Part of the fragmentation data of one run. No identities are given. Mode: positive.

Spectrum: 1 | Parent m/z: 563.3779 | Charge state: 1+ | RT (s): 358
# mass|I(rel)
61.9804|4
91.9121|4
177.0886|90
193.1196|14
207.0991|100
221.2621|5
223.1306|53
253.1411|70
265.1514|5
271.1421|6
283.1509|25
297.3349|5
329.1938|11
334.0468|11
334.0905|15
334.1699|6
369.2300|8
404.1366|5
427.8953|5
469.7802|5
550.5051|6
//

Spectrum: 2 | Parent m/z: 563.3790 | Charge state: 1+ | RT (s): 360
# mass|I(rel)
128.1443|4
140.9922|5
177.0885|91
187.7808|5
193.1199|12
207.0991|100
223.1300|49
224.0854|5
253.1413|65
283.1515|21
329.1935|13
334.0587|10
334.0950|15
369.2263|7
432.8506|5
461.7010|5
500.9185|5
//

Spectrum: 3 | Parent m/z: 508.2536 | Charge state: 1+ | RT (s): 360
# mass|I(rel)
203.0522|8
204.0569|3
233.1149|3
328.2329|6
346.1994|100
346.2673|13
508.2500|15
//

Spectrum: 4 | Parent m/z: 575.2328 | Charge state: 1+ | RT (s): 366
# mass|I(rel)
185.0419|4
311.1105|11
334.1085|5
413.1784|100
575.2298|41
//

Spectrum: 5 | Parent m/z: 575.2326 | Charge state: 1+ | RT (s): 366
# mass|I(rel)
185.0426|6
311.1102|12
334.0377|4
334.0756|7
413.1784|100
575.2315|48
//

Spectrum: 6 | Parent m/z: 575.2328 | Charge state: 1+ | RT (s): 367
# mass|I(rel)
82.9237|5
185.0426|6
311.1088|9
334.1055|11
334.1469|10
413.1782|100
491.6983|4
546.4248|4
575.2288|43
//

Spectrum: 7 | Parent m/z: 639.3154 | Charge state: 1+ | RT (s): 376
# mass|I(rel)
82.9192|4
287.8779|4
334.1205|13
421.7915|7
639.3149|100
//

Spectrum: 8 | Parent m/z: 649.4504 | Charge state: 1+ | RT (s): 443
# mass|I(rel)
59.0500|5
131.1067|3
177.0885|99
193.1199|38
207.0992|52
223.1304|100
253.1409|60
269.1728|10
283.1516|8
297.1674|4
299.1840|10
334.1403|5
369.2239|6
649.4460|5
//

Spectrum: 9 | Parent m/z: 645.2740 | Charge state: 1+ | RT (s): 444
# mass|I(rel)
185.0412|4
333.2048|4
381.1535|17
395.1667|8
483.2205|100
645.2748|30
//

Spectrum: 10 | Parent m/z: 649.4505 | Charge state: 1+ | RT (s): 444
# mass|I(rel)
59.0500|4
177.0885|87
193.1199|37
207.0991|44
223.1303|100
253.1410|59
269.1723|9
283.1516|5
299.1829|9
369.2253|5
//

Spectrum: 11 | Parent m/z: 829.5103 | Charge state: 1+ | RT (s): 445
# mass|I(rel)
173.1592|5
334.2036|11
425.1797|9
514.7016|5
519.2938|24
551.2877|6
647.3212|7
670.4161|6
703.4030|100
744.5692|6
746.3235|8
783.4645|19
829.5117|49
//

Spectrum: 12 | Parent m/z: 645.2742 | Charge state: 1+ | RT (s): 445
# mass|I(rel)
333.2046|4
381.1526|15
395.1679|6
483.2207|100
645.2730|29
//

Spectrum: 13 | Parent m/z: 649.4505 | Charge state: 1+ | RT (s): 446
# mass|I(rel)
131.1070|4
177.0886|86
193.1200|35
207.0992|45
223.1305|100
253.1410|64
269.1729|9
283.1516|5
299.1833|7
369.2226|4
//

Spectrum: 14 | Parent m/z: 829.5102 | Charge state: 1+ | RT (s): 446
# mass|I(rel)
93.0086|5
425.1769|14
519.2976|28
551.2838|7
617.3177|6
703.4035|100
783.4620|16
829.5074|59
//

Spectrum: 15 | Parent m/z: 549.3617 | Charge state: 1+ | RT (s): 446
# mass|I(rel)
59.0500|3
131.1068|7
135.0805|5
163.0729|33
177.0885|89
179.1041|9
193.1207|8
207.0993|100
209.1153|10
223.1302|45
223.1511|4
239.1249|21
251.1254|5
253.1410|86
255.1576|6
269.1359|13
283.1534|13
285.1661|4
297.1656|3
315.1787|13
369.2239|7
//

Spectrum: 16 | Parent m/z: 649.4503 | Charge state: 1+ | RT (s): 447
# mass|I(rel)
59.0500|4
131.1069|5
177.0886|87
193.1199|37
207.0992|50
223.1304|100
253.1409|63
269.1723|9
283.1510|5
299.1829|9
369.2250|5
//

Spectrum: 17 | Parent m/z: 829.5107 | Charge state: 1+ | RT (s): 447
# mass|I(rel)
82.9193|4
240.9411|5
309.0774|4
323.6631|5
334.1881|8
425.1787|15
519.2928|31
551.2861|12
615.2911|8
703.4047|100
783.4662|9
829.5106|67
//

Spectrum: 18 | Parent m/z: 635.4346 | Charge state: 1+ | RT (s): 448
# mass|I(rel)
89.0604|3
131.1068|5
163.0727|23
177.0885|100
179.1041|37
193.1197|34
207.0990|46
209.1147|8
223.1304|96
239.1258|18
251.1252|5
253.1406|41
255.1568|8
269.1356|3
269.1721|5
285.1672|4
325.1998|5
369.2243|4
//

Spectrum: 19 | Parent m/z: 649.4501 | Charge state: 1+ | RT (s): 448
# mass|I(rel)
59.0500|4
131.1069|6
177.0885|89
193.1199|33
207.0992|49
223.1304|100
253.1409|62
269.1719|10
283.1520|4
299.1830|9
369.2245|5
//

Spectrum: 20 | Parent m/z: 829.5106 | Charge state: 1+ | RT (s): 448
# mass|I(rel)
153.1754|3
281.6942|3
333.2037|4
425.1786|12
519.2924|23
551.2873|7
575.8795|3
615.2950|7
703.4032|100
783.4698|5
829.5104|57
//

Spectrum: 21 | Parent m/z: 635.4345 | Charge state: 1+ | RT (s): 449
# mass|I(rel)
59.0500|5
131.1066|6
163.0730|21
177.0885|100
179.1043|29
193.1200|33
207.0992|37
209.1150|10
223.1304|85
239.1253|20
251.1249|4
253.1410|38
255.1561|6
269.1361|3
285.1665|6
355.2092|3
369.2240|4
//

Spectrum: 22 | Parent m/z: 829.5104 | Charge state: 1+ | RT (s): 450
# mass|I(rel)
82.9248|4
292.9492|3
334.2036|5
367.6649|3
425.1799|10
462.9529|4
502.8891|3
519.2923|15
551.2841|7
603.2936|4
615.2933|5
670.4355|4
703.4033|100
746.3225|5
829.5068|51
//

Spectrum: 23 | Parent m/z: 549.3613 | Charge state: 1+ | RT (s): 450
# mass|I(rel)
59.0500|3
131.1070|5
163.0728|34
177.0885|92
179.1040|8
193.1198|9
207.0990|100
209.1147|10
223.1303|49
239.1251|22
251.1248|4
253.1408|80
269.1359|16
283.1515|13
315.1778|12
369.2245|5
//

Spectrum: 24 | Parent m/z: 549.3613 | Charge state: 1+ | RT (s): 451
# mass|I(rel)
131.1069|5
163.0728|34
177.0885|99
179.1042|10
193.1197|9
207.0991|100
209.1147|11
223.1304|51
239.1253|26
251.1254|4
253.1409|80
269.1359|16
283.1518|14
315.1780|12
325.1993|3
369.2252|6
//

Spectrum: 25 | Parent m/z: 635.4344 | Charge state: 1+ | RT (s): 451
# mass|I(rel)
59.0500|4
131.1070|5
163.0729|22
177.0885|100
179.1041|32
193.1199|34
207.0992|44
209.1147|8
223.1304|84
239.1255|19
251.1253|5
253.1409|38
255.1566|5
269.1372|3
269.1699|4
285.1672|6
325.1982|5
339.2137|3
369.2253|5
//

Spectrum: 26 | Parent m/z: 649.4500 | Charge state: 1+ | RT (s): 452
# mass|I(rel)
59.0500|4
131.1069|5
177.0885|94
193.1199|36
207.0992|55
223.1304|100
253.1409|63
269.1726|8
283.1517|4
299.1831|9
369.2251|6
//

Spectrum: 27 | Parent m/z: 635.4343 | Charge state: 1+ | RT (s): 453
# mass|I(rel)
59.0500|4
131.1071|5
163.0728|23
177.0885|100
179.1041|28
193.1199|32
207.0991|45
209.1145|10
223.1304|83
239.1254|15
251.1255|4
253.1409|36
255.1563|4
269.1378|3
269.1718|4
293.1731|3
325.1986|5
369.2250|5
//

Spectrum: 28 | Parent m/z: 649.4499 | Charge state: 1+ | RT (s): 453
# mass|I(rel)
59.0500|5
131.1070|5
177.0885|97
193.1199|38
207.0992|58
223.1304|100
253.1410|62
269.1723|6
283.1509|4
299.1829|7
369.2254|6
//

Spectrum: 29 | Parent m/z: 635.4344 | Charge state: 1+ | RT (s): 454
# mass|I(rel)
59.0500|4
131.1073|5
163.0729|22
177.0886|100
179.1041|30
193.1200|34
207.0992|45
209.1149|12
223.1304|84
239.1251|14
251.1268|5
253.1410|39
255.1562|4
269.1720|4
285.1670|3
325.1983|4
369.2251|3
//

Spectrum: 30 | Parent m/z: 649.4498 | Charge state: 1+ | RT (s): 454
# mass|I(rel)
59.0500|4
131.1070|6
177.0886|98
193.1199|36
207.0991|59
223.1304|100
253.1409|58
269.1723|7
283.1521|3
299.1829|7
369.2244|6
//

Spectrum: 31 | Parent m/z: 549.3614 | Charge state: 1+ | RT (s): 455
# mass|I(rel)
59.0501|5
131.1068|4
135.0807|8
163.0729|32
177.0885|100
179.1040|8
193.1207|9
207.0992|79
209.1150|10
223.1305|44
239.1250|26
253.1410|59
269.1361|15
283.1506|8
315.1793|8
369.2245|5
//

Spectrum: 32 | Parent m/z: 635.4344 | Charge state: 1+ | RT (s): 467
# mass|I(rel)
59.0500|5
131.1069|8
163.0728|21
177.0885|100
179.1041|28
193.1199|30
207.0992|39
209.1147|12
223.1304|73
239.1253|14
251.1261|4
253.1408|44
255.1564|6
269.1725|3
293.1725|3
325.1992|6
369.2246|3
//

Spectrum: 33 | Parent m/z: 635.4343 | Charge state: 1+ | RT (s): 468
# mass|I(rel)
59.0500|5
131.1071|6
163.0727|20
177.0885|100
179.1042|28
193.1199|30
207.0991|37
209.1147|8
223.1304|78
239.1252|24
251.1250|4
253.1409|35
255.1565|5
285.1668|5
295.1883|3
325.1981|5
339.2144|3
369.2254|4
//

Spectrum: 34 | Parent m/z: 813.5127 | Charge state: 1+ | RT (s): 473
# mass|I(rel)
81.0703|2
163.8303|2
184.0733|20
185.0767|4
225.1002|2
299.2029|2
519.2911|14
535.2878|19
813.5118|100
//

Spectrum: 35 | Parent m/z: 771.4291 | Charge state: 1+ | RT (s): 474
# mass|I(rel)
173.0963|8
177.0892|15
184.0733|14
191.1067|12
205.1219|9
207.0996|5
253.1399|4
311.1258|6
313.1423|7
323.1249|5
325.1412|8
501.2621|8
513.2607|14
515.2819|14
545.2505|100
557.2507|26
559.2679|16
561.2750|7
589.2796|21
591.2938|22
609.2966|4
621.3051|27
//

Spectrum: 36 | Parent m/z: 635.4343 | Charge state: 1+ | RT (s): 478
# mass|I(rel)
59.0500|4
131.1069|7
163.0727|22
177.0561|6
177.0885|100
179.1041|27
193.1199|32
207.0990|42
209.1147|10
223.1303|82
239.1250|15
251.1248|4
253.1408|48
255.1565|7
269.1717|4
285.1668|3
293.1732|3
297.1674|3
369.2253|5
//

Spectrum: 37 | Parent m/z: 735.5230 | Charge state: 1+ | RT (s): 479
# mass|I(rel)
59.0500|4
131.1069|5
177.0885|74
193.1198|68
207.0991|21
209.1508|3
223.1303|100
239.1617|6
253.1408|28
267.1561|4
269.1722|17
339.2135|3
//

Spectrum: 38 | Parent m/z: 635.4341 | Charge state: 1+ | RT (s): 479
# mass|I(rel)
59.0499|5
131.1068|6
163.0728|23
177.0564|4
177.0885|100
179.1041|29
193.1199|33
207.0990|46
209.1148|9
223.1303|86
239.1254|16
251.1249|4
253.1409|43
255.1564|7
269.1723|5
285.1676|4
297.1682|4
325.1981|3
339.2143|3
369.2251|5
//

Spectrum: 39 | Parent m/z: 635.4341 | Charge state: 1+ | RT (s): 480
# mass|I(rel)
59.0500|5
131.1069|6
163.0729|22
177.0567|5
177.0885|100
179.1041|28
193.1199|33
207.0991|46
209.1148|11
223.1304|89
239.1253|16
251.1258|4
253.1409|40
255.1566|6
269.1713|4
285.1680|4
325.1987|5
369.2243|5
//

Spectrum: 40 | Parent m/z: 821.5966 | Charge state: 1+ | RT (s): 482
# mass|I(rel)
59.0500|4
131.1069|6
177.0885|65
193.1199|100
207.0991|6
209.1510|12
223.1304|62
239.1617|18
267.1573|4
309.2040|5
//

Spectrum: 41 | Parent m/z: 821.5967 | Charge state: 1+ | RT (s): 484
# mass|I(rel)
59.0500|5
131.1068|7
177.0885|66
193.1199|100
207.0991|5
209.1511|12
223.1304|66
239.1615|20
267.1566|4
309.2033|6
//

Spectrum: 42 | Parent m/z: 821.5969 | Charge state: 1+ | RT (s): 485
# mass|I(rel)
59.0500|5
131.1068|7
177.0885|63
193.1199|100
207.0991|6
209.1511|11
223.1304|61
239.1618|17
267.1562|3
309.2033|6
//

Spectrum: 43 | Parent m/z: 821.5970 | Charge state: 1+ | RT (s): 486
# mass|I(rel)
59.0500|5
131.1069|6
177.0885|63
193.1199|100
207.0993|5
209.1512|12
223.1304|61
239.1616|17
253.1405|4
267.1563|4
309.2039|6
//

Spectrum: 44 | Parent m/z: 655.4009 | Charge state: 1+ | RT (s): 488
# mass|I(rel)
509.3064|78
595.3796|24
655.3984|100
//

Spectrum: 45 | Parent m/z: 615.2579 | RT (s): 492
# mass|I(rel)
95.0861|4
109.1016|4
259.2061|3
261.2215|8
335.2587|9
337.2739|11
339.2893|4
523.4517|4
539.2424|100
597.4883|13
615.2601|4
//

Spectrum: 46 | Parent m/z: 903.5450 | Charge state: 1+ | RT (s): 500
# mass|I(rel)
135.0806|6
173.0972|7
177.0885|80
191.1068|100
193.1196|10
205.1225|13
207.0992|78
223.1306|26
253.1409|67
283.1513|30
329.1935|44
559.2648|6
561.2800|5
635.3164|8
645.3392|26
647.3528|6
657.3407|6
659.3547|5
677.3670|18
689.3655|13
721.3932|11
903.5582|9
//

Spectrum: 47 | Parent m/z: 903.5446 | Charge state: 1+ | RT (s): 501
# mass|I(rel)
173.0963|9
177.0886|100
191.1069|95
193.1201|11
205.1225|17
207.0991|90
223.1304|37
235.1323|10
253.1408|76
283.1516|32
329.1938|17
559.2644|11
561.2825|12
591.2927|13
605.3084|7
635.3199|9
645.3405|28
647.3586|7
659.3547|7
677.3652|16
689.3639|14
721.3907|12
//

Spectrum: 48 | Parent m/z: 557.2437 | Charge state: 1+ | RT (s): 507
# mass|I(rel)
341.1067|12
397.1710|19
453.1954|100
499.2005|4
511.2339|82
511.2932|10
557.2428|17
//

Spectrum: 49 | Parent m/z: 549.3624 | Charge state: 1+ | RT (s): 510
# mass|I(rel)
63.9999|4
103.9556|4
131.1066|8
163.0732|38
177.0886|97
179.1041|12
193.1203|13
207.0995|100
209.1154|8
223.1300|43
224.0119|5
239.1256|19
253.1411|91
269.1358|24
283.1519|9
315.1787|14
320.6971|5
498.9376|6
507.1920|6
518.0079|5
//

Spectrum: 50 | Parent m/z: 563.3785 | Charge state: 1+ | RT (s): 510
# mass|I(rel)
131.1069|4
177.0885|96
193.1199|10
207.0992|100
223.1304|48
253.1409|75
283.1516|25
299.1820|6
329.1932|27
369.2259|5
//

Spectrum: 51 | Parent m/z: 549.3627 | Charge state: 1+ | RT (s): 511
# mass|I(rel)
163.0727|33
165.1421|6
177.0885|100
179.1042|9
191.2118|5
193.1196|6
207.0992|99
208.9110|5
209.1142|13
223.1304|53
239.1250|21
251.1249|6
253.1409|78
269.1362|17
283.1507|14
315.1784|11
334.1326|6
334.1698|15
334.2089|8
334.2290|8
415.9929|5
448.2047|5
//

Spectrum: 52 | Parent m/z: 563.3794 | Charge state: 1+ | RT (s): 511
# mass|I(rel)
177.0885|94
193.1199|10
207.0992|100
223.1304|45
253.1409|70
283.1518|24
299.1851|5
329.1936|24
334.1906|3
369.2255|5
//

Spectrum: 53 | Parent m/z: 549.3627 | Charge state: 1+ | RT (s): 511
# mass|I(rel)
59.0500|4
121.0737|5
131.1070|5
163.0730|35
177.0884|100
179.1038|10
207.0991|99
209.1136|12
222.0553|4
223.1303|48
239.1245|25
251.1258|6
253.1409|84
269.1360|15
283.1519|11
297.0150|5
315.1784|17
369.2296|5
388.7090|5
//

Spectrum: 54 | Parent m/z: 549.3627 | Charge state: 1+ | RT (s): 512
# mass|I(rel)
82.9200|6
122.0175|5
163.0729|39
177.0885|96
179.1045|15
193.1204|8
207.0990|100
209.1145|8
223.1306|47
236.8150|6
239.1247|24
245.9177|6
253.1408|91
269.1354|15
283.1516|11
285.1652|5
315.1779|12
334.1491|12
334.1889|10
369.2291|5
447.4923|5
504.7560|6
//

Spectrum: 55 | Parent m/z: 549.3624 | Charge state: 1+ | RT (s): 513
# mass|I(rel)
68.8870|5
163.0732|41
177.0884|100
179.1049|13
193.1199|11
207.0994|99
209.1153|8
223.1306|57
239.1247|26
253.1408|94
269.1368|18
283.1516|12
299.1831|7
315.1784|16
334.1412|9
334.1802|23
334.2536|7
413.7621|6
//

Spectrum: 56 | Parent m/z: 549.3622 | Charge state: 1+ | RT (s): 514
# mass|I(rel)
58.9993|4
59.0500|5
90.0019|5
131.1069|6
163.0728|33
177.0885|94
193.1207|10
207.0991|100
209.1136|11
223.1304|45
239.1253|20
253.1408|69
269.1367|9
283.1510|9
315.1789|11
334.1427|8
334.1844|19
334.2576|4
//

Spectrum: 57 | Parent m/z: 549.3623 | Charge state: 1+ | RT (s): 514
# mass|I(rel)
82.0562|5
119.0047|6
163.0727|31
177.0885|100
179.1045|9
193.1197|15
207.0991|90
209.1157|11
223.1303|53
239.1256|19
251.1252|6
253.1411|70
265.1882|5
269.1358|20
283.1523|12
315.1755|13
334.1809|20
369.2258|7
473.2246|7
//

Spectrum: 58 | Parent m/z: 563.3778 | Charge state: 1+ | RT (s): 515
# mass|I(rel)
131.1067|4
177.0885|96
193.1195|12
207.0991|100
223.1304|48
253.1409|70
283.1517|25
299.1811|6
329.1931|21
334.1775|5
369.2245|7
//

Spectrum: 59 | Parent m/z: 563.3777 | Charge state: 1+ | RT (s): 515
# mass|I(rel)
131.1071|4
177.0885|100
193.1202|10
207.0991|96
223.1304|53
251.1245|4
253.1409|79
283.1515|26
299.1823|5
329.1929|20
334.1718|5
369.2251|7
//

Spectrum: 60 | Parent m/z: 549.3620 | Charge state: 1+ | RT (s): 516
# mass|I(rel)
62.0749|5
82.9241|7
154.1773|6
163.0730|37
177.0885|91
179.1039|14
193.1200|11
207.0989|100
209.1140|13
223.1301|44
239.1249|21
253.1409|75
269.1356|20
283.1511|11
315.1778|13
334.1330|9
334.1677|20
334.2121|9
//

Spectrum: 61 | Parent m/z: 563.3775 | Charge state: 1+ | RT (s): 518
# mass|I(rel)
131.1067|5
177.0885|100
193.1202|12
207.0991|98
223.1302|48
223.1514|3
253.1408|73
283.1510|22
299.1830|7
329.1931|22
334.1614|5
334.2040|7
369.2227|5
//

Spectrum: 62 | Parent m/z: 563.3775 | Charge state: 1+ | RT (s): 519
# mass|I(rel)
131.1070|4
177.0885|87
193.1195|10
207.0991|100
223.1302|52
253.1410|68
283.1514|22
299.1825|6
329.1939|20
334.1388|4
334.1852|5
334.2197|3
369.2251|5
//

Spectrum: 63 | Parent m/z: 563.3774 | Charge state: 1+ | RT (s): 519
# mass|I(rel)
82.9147|3
131.1071|4
177.0885|100
193.1198|11
207.0991|100
223.1304|51
253.1409|70
283.1512|26
299.1834|5
329.1935|18
334.1489|4
334.1902|10
369.2228|6
//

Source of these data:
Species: Nicotiana tabacum
Instrument: Orbitrap Fusion
Setting: botanical garden, adult live plants
Material: flower
Title: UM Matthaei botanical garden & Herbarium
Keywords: Plant peptides
Accession: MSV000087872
